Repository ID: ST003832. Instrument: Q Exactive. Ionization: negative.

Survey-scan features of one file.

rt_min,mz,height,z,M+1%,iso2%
7.24,332.040,9.3e4,-,-,-
7.24,180.990,8.2e4,-,-,-
7.24,333.047,7.9e4,-,-,-
7.24,493.065,7.6e4,-,-,-
7.24,337.060,7.6e4,-,-,-
7.24,128.983,7.5e4,-,-,-
7.24,318.053,7.4e4,-,-,-
7.24,509.096,7.0e4,-,-,-
7.24,330.065,6.7e4,-,-,-
7.24,467.085,6.6e4,-,-,-
7.24,333.058,6.4e4,-,-,-
7.24,233.012,6.3e4,-,-,-
7.24,219.051,6.2e4,-,-,-
7.24,468.081,6.2e4,-,-,-
7.24,231.032,6.2e4,-,-,-
7.24,235.046,5.4e4,-,-,-
7.24,464.086,5.3e4,-,-,-
7.24,261.026,4.7e4,-,-,-
7.26,275.041,4.4e5,1,16,-
7.26,288.976,4.3e5,1,8,-
7.26,365.054,3.2e5,1,15,61
7.26,258.062,3.0e5,-,-,-
7.26,393.049,2.2e5,-,-,-
7.26,305.016,1.3e5,-,-,-
7.26,367.034,1.2e5,-,-,-
7.26,345.047,1.0e5,-,-,-
7.26,435.059,8.5e4,-,-,-
7.26,403.034,8.3e4,-,-,-
7.26,504.080,7.1e4,-,-,-
7.26,440.074,6.5e4,-,-,-
7.26,286.057,6.0e4,-,-,-
7.26,300.037,5.7e4,-,-,-
7.26,344.063,5.7e4,-,-,-
7.26,335.063,5.7e4,-,-,-
7.26,339.058,5.5e4,-,-,-
7.26,459.058,5.3e4,-,-,-
7.26,332.063,5.1e4,-,-,-
7.26,456.060,4.9e4,-,-,-
7.26,273.026,6.0e5,1,8,48
7.26,349.023,4.4e5,1,11,-
7.26,114.020,4.2e5,-,-,-
7.26,441.070,3.3e5,1,23,-
7.26,245.031,2.9e5,-,-,-
7.26,149.009,2.9e5,-,-,-
7.26,219.015,2.8e5,-,-,-
7.26,317.016,2.7e5,1,11,-
7.26,395.048,1.8e5,-,-,-
7.26,321.028,1.8e5,-,-,-
7.26,351.038,1.7e5,-,-,-
7.26,303.047,1.7e5,-,-,-
7.26,270.102,1.6e5,-,-,-
7.26,392.064,1.6e5,-,-,-
7.26,367.070,1.5e5,-,-,-
7.26,304.044,1.3e5,-,-,-
7.26,375.039,1.3e5,-,-,-
7.26,291.036,1.3e5,-,-,-
7.26,305.052,1.2e5,-,-,-
7.26,141.020,1.1e5,-,-,-
7.26,293.033,1.1e5,-,-,-
7.26,451.090,1.0e5,-,-,-
7.26,289.038,9.7e4,-,-,-
7.26,382.052,8.8e4,-,-,-
7.26,279.072,8.7e4,-,-,-
7.26,346.060,8.6e4,-,-,-
7.26,271.058,8.5e4,-,-,-
7.26,421.044,8.1e4,-,-,-
7.26,453.071,7.6e4,-,-,-
7.26,273.073,7.5e4,-,-,-
7.26,348.038,7.4e4,-,-,-
7.26,347.044,7.2e4,-,-,-
7.26,201.041,7.0e4,-,-,-
7.26,201.004,6.9e4,-,-,-
7.26,317.053,6.3e4,-,-,-
7.26,429.061,6.0e4,-,-,-
7.26,523.075,5.6e4,-,-,-
7.26,387.038,5.5e4,-,-,-
7.26,503.082,5.4e4,-,-,-
7.26,291.017,5.1e4,-,-,-
7.26,431.064,4.9e4,-,-,-
7.28,353.037,2.4e5,1,14,-
7.28,333.028,2.1e5,-,-,-
7.28,537.073,1.2e5,1,40,-
7.28,295.031,8.0e4,-,-,-
7.29,71.014,4.8e5,-,-,-
7.29,304.068,3.7e5,-,-,-
7.29,449.106,1.1e5,-,-,-
7.29,342.040,1.1e5,-,-,-
7.29,307.031,7.9e4,-,-,-
7.29,277.021,6.7e4,-,-,-
7.29,901.139,6.3e4,-,-,-
7.29,245.078,5.6e4,-,-,-
7.29,332.031,5.5e4,-,-,-
7.29,157.051,5.4e4,-,-,-
7.31,151.061,3.0e5,-,-,-
7.31,104.035,1.1e5,-,-,-
7.31,113.996,6.5e4,-,-,-
7.31,281.052,5.7e4,-,-,-
7.31,904.187,5.0e4,-,-,-
7.33,408.047,5.8e5,-,-,-
7.33,191.011,2.1e5,-,-,-
7.33,361.023,1.9e5,1,15,-
7.33,374.054,1.8e5,-,-,-
7.33,129.014,1.3e5,-,-,-
7.33,129.024,1.1e5,-,-,-
7.33,289.021,9.7e4,-,-,-
7.33,360.027,7.9e4,-,-,-
7.33,389.018,7.4e4,-,-,-
7.33,368.048,6.9e4,-,-,-
7.33,128.981,6.6e4,-,-,-
7.33,214.833,4.7e4,-,-,-
7.35,407.028,1.6e5,-,-,-
7.36,191.029,1.4e5,-,-,-
7.36,190.950,9.0e4,-,-,-
7.36,125.900,7.9e4,-,-,-
7.36,130.051,7.2e4,-,-,-
7.36,86.033,6.6e4,-,-,-
7.36,128.981,6.6e4,-,-,-
7.38,193.024,4.0e5,-,-,-
7.38,404.053,2.9e5,-,-,-
7.38,385.052,1.8e5,1,15,-
7.38,344.032,1.5e5,-,-,-
7.38,869.115,1.3e5,-,-,-
7.38,126.905,1.1e5,-,-,-
7.38,372.972,8.0e4,-,-,-
7.38,346.031,6.2e4,-,-,-
7.38,505.064,4.9e4,-,-,-
7.41,272.041,1.9e5,-,-,-
7.41,191.089,1.3e5,-,-,-
7.41,129.015,1.2e5,-,-,-
7.41,129.058,8.3e4,-,-,-
7.41,868.117,7.4e4,-,-,-
7.41,905.184,7.3e4,-,-,-
7.41,186.087,7.0e4,-,-,-
7.41,418.044,6.6e4,-,-,-
7.41,465.070,5.4e4,-,-,-
7.43,460.078,2.8e5,-,-,-
7.43,392.049,9.3e4,-,-,-
7.43,463.079,6.1e4,-,-,-
7.43,94.981,5.4e5,-,-,-
7.43,205.036,1.8e5,-,-,-
7.43,228.052,1.8e5,-,-,-
7.43,189.091,1.6e5,-,-,-
7.43,191.029,1.5e5,-,-,-
7.43,637.071,1.2e5,1,27,-
7.43,129.024,1.0e5,-,-,-
7.43,257.042,8.1e4,-,-,-
7.43,138.020,6.6e4,-,-,-
7.43,655.080,6.5e4,-,-,-
7.43,161.034,5.4e4,-,-,-
7.43,432.083,5.3e4,-,-,-
7.43,427.073,5.0e4,-,-,-
7.46,290.052,1.3e5,-,-,-
7.46,332.063,5.6e4,-,-,-
7.48,265.057,2.9e5,-,-,-
7.48,433.080,1.8e5,-,-,-
7.48,359.043,1.4e5,-,-,-
7.48,471.100,1.3e5,-,-,-
7.48,784.155,8.6e4,-,-,-
7.50,287.058,9.7e4,-,-,-
7.50,364.083,8.8e4,-,-,-
7.51,72.993,4.2e5,-,-,-
7.51,215.068,1.9e5,-,-,-
7.51,215.020,1.7e5,-,-,-
7.51,470.104,1.5e5,-,-,-
7.51,469.084,1.1e5,1,34,-
7.51,478.103,1.0e5,1,26,-
7.51,187.098,8.4e4,-,-,-
7.51,172.958,5.9e4,-,-,-
7.51,417.049,5.5e4,-,-,-
7.51,155.010,4.9e4,-,-,-
7.53,453.089,2.8e5,-,-,-
7.53,462.079,2.4e5,-,-,-
7.53,478.088,1.8e5,-,-,-
7.53,531.116,1.4e5,-,-,-
7.53,243.051,1.3e5,-,-,-
7.53,410.059,6.5e4,-,-,-
7.53,276.073,4.8e4,-,-,-
7.53,88.004,5.5e5,-,-,-
7.53,199.036,2.8e5,-,-,-
7.53,113.024,1.4e5,-,-,-
7.53,135.945,1.3e5,-,-,-
7.53,477.070,1.1e5,-,-,-
7.53,153.020,8.1e4,-,-,-
7.53,439.074,7.2e4,-,-,-
7.53,260.054,6.5e4,-,-,-
7.53,300.037,5.3e4,-,-,-
7.53,333.047,4.9e4,-,-,-
7.56,277.038,5.1e5,-,-,-
7.56,273.043,4.2e5,1,11,-
7.56,279.036,1.5e5,-,-,-
7.56,226.997,1.3e5,-,-,-
7.56,324.047,1.3e5,-,-,-
7.56,191.029,1.3e5,-,-,-
7.56,141.020,1.1e5,-,-,-
7.56,272.047,9.3e4,-,-,-
7.56,449.074,8.1e4,-,-,-
7.56,189.052,7.0e4,-,-,-
7.56,161.046,6.0e4,-,-,-
7.56,175.014,5.9e4,-,-,-
7.56,290.033,5.2e4,-,-,-
7.58,476.086,5.9e5,1,22,-
7.58,131.035,2.2e5,-,-,-
7.58,487.094,1.9e5,-,-,-
7.58,407.048,1.9e5,-,-,-
7.58,304.049,1.2e5,-,-,-
7.58,233.048,1.2e5,-,-,-
7.58,321.028,1.1e5,-,-,-
7.58,353.093,6.1e4,-,-,-
7.58,420.040,6.0e4,-,-,-
7.58,113.991,5.9e4,-,-,-
7.58,512.090,5.4e4,-,-,-
7.60,322.059,1.5e5,-,-,-
7.60,259.027,1.2e5,-,-,-
7.61,249.043,5.4e5,-,-,-
7.61,304.036,5.4e5,-,-,-
7.61,106.023,3.4e5,-,-,-
7.61,421.055,2.6e5,-,-,-
7.61,374.078,1.8e5,-,-,-
7.61,475.090,1.7e5,-,-,-
7.61,201.041,1.6e5,-,-,-
7.61,204.088,1.2e5,-,-,-
7.61,107.024,8.4e4,-,-,-
7.61,253.003,8.3e4,-,-,-
7.61,405.060,6.6e4,-,-,-
7.61,291.054,6.3e4,-,-,-
7.61,105.048,6.2e4,-,-,-
7.61,339.003,5.7e4,-,-,-
7.63,297.047,3.3e5,1,11,-
7.63,276.041,1.1e5,-,-,-
7.63,87.045,5.9e4,-,-,-
7.63,104.991,5.6e4,-,-,-
7.66,416.069,1.8e5,1,14,-
7.66,248.046,1.4e5,-,-,-
7.66,293.033,1.3e5,-,-,-
7.66,505.105,9.2e4,-,-,-
7.66,131.016,8.3e4,-,-,-
7.66,171.067,5.8e4,-,-,-
7.66,145.061,4.8e4,-,-,-
7.68,221.031,1.2e5,-,-,-
7.68,125.900,8.0e4,-,-,-
7.68,152.981,6.9e4,-,-,-
7.68,129.092,6.7e4,-,-,-
7.68,96.009,6.2e4,-,-,-
7.68,149.046,6.1e4,-,-,-
7.68,137.941,5.8e4,-,-,-
7.68,149.009,5.5e4,-,-,-
7.68,135.045,4.8e4,-,-,-
7.68,130.051,4.8e4,-,-,-
7.70,398.059,3.9e5,1,18,-
7.70,352.089,3.3e5,-,-,-
7.70,250.046,5.0e4,-,-,-
7.71,87.020,4.2e5,-,-,-
7.71,191.011,1.4e5,-,-,-
7.71,420.059,1.2e5,-,-,-
7.71,208.047,7.6e4,-,-,-
7.71,217.047,5.9e4,-,-,-
7.71,439.103,5.9e4,-,-,-
7.71,235.035,5.5e4,-,-,-
7.71,144.968,5.3e4,-,-,-
7.73,81.046,7.2e4,-,-,-
7.73,128.982,6.9e4,-,-,-
7.73,145.020,6.8e4,-,-,-
7.73,235.046,5.3e4,-,-,-
7.73,423.037,4.9e4,-,-,-
7.76,424.054,4.8e5,-,-,-
7.76,438.070,2.0e5,-,-,-
7.76,421.079,1.5e5,-,-,-
7.76,350.110,9.7e4,1,26,-
7.76,171.103,7.6e4,-,-,-
7.76,143.072,6.4e4,-,-,-
7.76,243.063,4.8e4,-,-,-
7.78,422.076,4.9e5,-,-,-
7.78,275.041,2.3e5,-,-,-
7.78,145.008,8.7e4,-,-,-
7.78,100.986,7.2e4,-,-,-
7.78,439.055,6.3e4,-,-,-
7.78,157.087,6.2e4,-,-,-
7.78,96.970,5.5e4,-,-,-
7.78,433.044,4.7e4,-,-,-
7.80,425.059,3.4e5,-,-,-
7.80,443.068,1.3e5,-,-,-
7.80,404.065,5.2e4,-,-,-
7.81,144.007,4.4e5,-,-,-
7.81,84.009,1.2e5,-,-,-
7.81,128.982,1.2e5,-,-,-
7.81,91.022,1.1e5,-,-,-
7.81,191.089,7.4e4,-,-,-
7.81,141.031,6.2e4,-,-,-
7.81,523.075,6.0e4,-,-,-
7.81,145.051,5.4e4,-,-,-
7.83,171.042,3.3e5,-,-,-
7.83,219.176,2.0e5,-,-,-
7.83,127.040,7.1e4,-,-,-
7.83,143.035,7.0e4,-,-,-
7.83,223.046,5.5e4,-,-,-
7.86,426.058,2.3e5,-,-,-
7.86,394.044,1.4e5,-,-,-
7.86,428.058,1.1e5,-,-,-
7.86,253.093,9.3e4,-,-,-
7.86,229.036,8.5e4,-,-,-
7.86,145.009,7.5e4,-,-,-
7.88,403.062,8.9e4,-,-,-
7.91,468.105,4.7e5,-,-,-
7.91,439.090,4.5e5,-,-,-
7.91,72.993,4.2e5,-,-,-
7.91,426.070,3.8e5,-,-,-
7.91,173.001,2.0e5,-,-,-
7.91,131.018,9.4e4,-,-,-
7.91,173.068,8.7e4,-,-,-
7.91,101.061,6.0e4,-,-,-
7.91,201.004,5.2e4,-,-,-
7.91,144.968,5.1e4,-,-,-
7.93,129.031,1.2e5,-,-,-
7.93,308.063,7.8e4,-,-,-
7.93,115.040,7.1e4,-,-,-
7.93,216.032,6.9e4,-,-,-
7.93,129.016,6.8e4,-,-,-
7.93,145.051,5.9e4,-,-,-
7.93,156.030,5.6e4,-,-,-
7.96,173.001,5.4e5,-,-,-
7.96,76.970,1.9e5,-,-,-
7.96,191.013,1.2e5,-,-,-
7.96,331.050,1.1e5,-,-,-
7.98,218.031,6.5e5,-,-,-
7.98,128.983,6.0e5,-,-,-
7.98,371.048,4.6e5,1,15,-
7.98,210.034,4.6e5,-,-,-
7.98,207.015,4.1e5,-,-,-
7.98,173.071,4.0e5,-,-,-
7.98,236.042,3.4e5,1,11,-
7.98,127.999,3.1e5,-,-,-
7.98,397.044,2.8e5,-,-,-
7.98,399.042,2.0e5,-,-,-
7.98,389.056,1.9e5,-,-,-
7.98,294.994,1.9e5,-,-,-
7.98,382.064,1.9e5,1,31,-
7.98,319.031,1.9e5,-,-,-
7.98,179.020,1.9e5,-,-,-
7.98,100.988,1.8e5,-,-,-
7.98,191.011,1.8e5,-,-,-
7.98,405.030,1.7e5,1,39,-
7.98,191.029,1.7e5,-,-,-
7.98,351.022,1.4e5,-,-,-
7.98,250.987,1.3e5,-,-,-
7.98,436.055,1.3e5,-,-,-
7.98,149.034,1.2e5,-,-,-
7.98,443.015,1.1e5,-,-,-
7.98,129.015,1.1e5,-,-,-
7.98,191.090,1.1e5,-,-,-
7.98,396.046,1.1e5,-,-,-
7.98,307.031,9.5e4,-,-,-
7.98,400.074,9.3e4,-,-,-
7.98,389.018,9.1e4,-,-,-
7.98,332.063,7.5e4,-,-,-
7.98,281.015,6.7e4,-,-,-
7.98,157.051,6.3e4,-,-,-
7.98,411.060,6.0e4,-,-,-
7.98,228.052,5.8e4,-,-,-
7.98,336.058,4.9e4,-,-,-
8.00,379.033,4.8e5,1,11,89
8.00,372.026,3.0e5,-,-,-
8.00,335.027,8.7e4,-,-,-
8.00,387.038,7.4e4,-,-,-
8.00,359.043,5.7e4,-,-,-
8.00,366.040,5.6e4,-,-,-
8.01,287.022,3.7e5,1,5,-
8.01,361.023,3.0e5,1,15,-
8.01,272.041,2.3e5,1,17,-
8.01,406.993,1.9e5,1,30,-
8.01,172.995,1.8e5,-,-,-
8.01,217.016,1.8e5,-,-,-
8.01,388.034,1.7e5,-,-,-
8.01,425.038,1.6e5,-,-,-
8.01,425.004,1.6e5,1,11,-
8.01,303.036,1.5e5,-,-,-
8.01,118.999,1.4e5,-,-,-
8.01,211.035,1.2e5,-,-,-
8.01,391.053,9.9e4,-,-,-
8.01,564.961,9.8e4,-,-,-
8.01,171.139,9.8e4,-,-,-
8.01,129.025,9.6e4,-,-,-
8.01,152.996,9.3e4,-,-,-
8.01,425.074,9.3e4,-,-,-
8.01,261.942,9.1e4,-,-,-
8.01,190.951,9.1e4,-,-,-
8.01,386.035,8.4e4,-,-,-
8.01,425.086,5.1e4,-,-,-
8.01,377.018,5.1e4,-,-,-
8.01,429.059,4.7e4,-,-,-
8.03,88.988,2.0e5,-,-,-
8.03,173.026,1.3e5,-,-,-
8.03,420.072,1.1e5,-,-,-
8.03,325.019,1.1e5,1,20,-
8.03,86.025,1.1e5,-,-,-
8.03,134.046,9.0e4,-,-,-
8.03,313.005,8.6e4,-,-,-
8.03,360.027,8.5e4,-,-,-
8.03,88.012,8.0e4,-,-,-
8.03,162.013,7.5e4,-,-,-
8.03,388.982,7.5e4,-,-,-
